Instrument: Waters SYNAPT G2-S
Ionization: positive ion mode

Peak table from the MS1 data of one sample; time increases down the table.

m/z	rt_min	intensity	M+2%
461.331	12.24	2.0e2	-
548.546	12.30	3.3e2	-
647.304	12.30	2.7e2	-
746.536	12.33	2.9e2	-
391.347	12.33	2.7e2	-
955.544	12.33	2.5e2	-
433.336	12.33	2.0e2	-
881.518	12.37	3.7e2	-
625.368	12.37	3.3e2	-
850.522	12.37	2.8e2	-
421.356	12.40	3.6e2	-
443.336	12.40	3.1e2	-
599.299	12.40	2.9e2	-
908.545	12.40	2.2e2	-
628.394	12.40	1.9e2	-
526.321	12.43	3.3e2	-
658.483	12.43	2.7e2	-
339.232	12.43	2.5e2	-
861.537	12.43	1.9e2	-
427.306	12.43	1.8e2	-
912.590	12.47	3.1e2	-
876.509	12.47	2.6e2	-
387.295	12.47	2.5e2	-
488.362	12.47	2.3e2	-
482.409	12.47	2.2e2	-
805.569	12.47	1.8e2	-
811.537	12.52	3.7e2	-
614.487	12.52	2.7e2	-
885.723	12.52	2.6e2	-
611.356	12.52	2.4e2	-
195.125	12.52	2.4e2	-
762.540	12.52	2.4e2	-
883.708	12.55	3.5e2	-
787.476	12.55	3.2e2	-
910.733	12.55	2.7e2	-
269.228	12.59	3.6e2	-
524.375	12.59	3.4e2	-
796.531	12.59	2.8e2	-
299.262	12.59	2.6e2	-
496.429	12.59	1.7e2	-
236.170	12.62	3.3e2	-
377.330	12.65	3.4e2	-
710.594	12.65	2.7e2	-
443.345	12.65	2.7e2	-
896.543	12.69	3.0e2	-
677.559	12.69	2.9e2	-
284.297	12.69	2.7e2	-
925.713	12.69	2.6e2	-
643.534	12.69	2.3e2	-
547.412	12.69	2.1e2	-
771.628	12.74	3.7e2	-
322.315	12.74	3.7e2	-
194.121	12.74	3.2e2	-
295.231	12.74	2.1e2	-
499.360	12.78	3.7e2	-
913.577	12.78	3.7e2	-
629.349	12.78	3.6e2	-
491.380	12.78	3.5e2	-
950.808	12.78	2.6e2	-
293.212	12.78	2.3e2	-
280.267	12.78	2.0e2	-
964.803	12.81	3.7e2	-
429.304	12.81	3.6e2	-
634.459	12.81	3.5e2	-
502.379	12.81	2.8e2	-
417.337	12.81	2.3e2	-
642.528	12.84	2.9e2	-
851.508	12.84	2.9e2	-
552.515	12.84	2.4e2	-
872.657	12.88	3.3e2	-
640.542	12.88	3.0e2	-
247.244	12.88	2.4e2	-
546.404	12.93	3.7e2	-
732.554	12.93	3.7e2	-
811.499	12.93	3.6e2	-
400.384	12.93	3.5e2	-
325.221	12.93	3.4e2	-
738.634	12.93	3.0e2	-
900.517	12.93	2.3e2	-
688.502	12.97	3.6e2	-
768.670	12.97	3.4e2	-
928.739	12.97	3.3e2	-
616.544	12.97	2.9e2	-
573.498	12.97	2.8e2	-
567.317	12.97	2.4e2	-
397.301	13.00	3.4e2	-
894.607	13.00	3.3e2	-
592.508	13.00	3.0e2	-
252.199	13.00	2.7e2	-
948.519	13.00	2.3e2	-
787.541	13.03	3.4e2	-
607.361	13.03	3.3e2	-
118.068	13.03	3.0e2	-
669.554	13.07	3.4e2	-
590.491	13.07	3.3e2	-
441.331	13.07	3.1e2	-
655.562	13.07	2.7e2	-
813.505	13.07	2.6e2	-
716.563	13.07	2.6e2	-
950.542	13.07	2.3e2	-
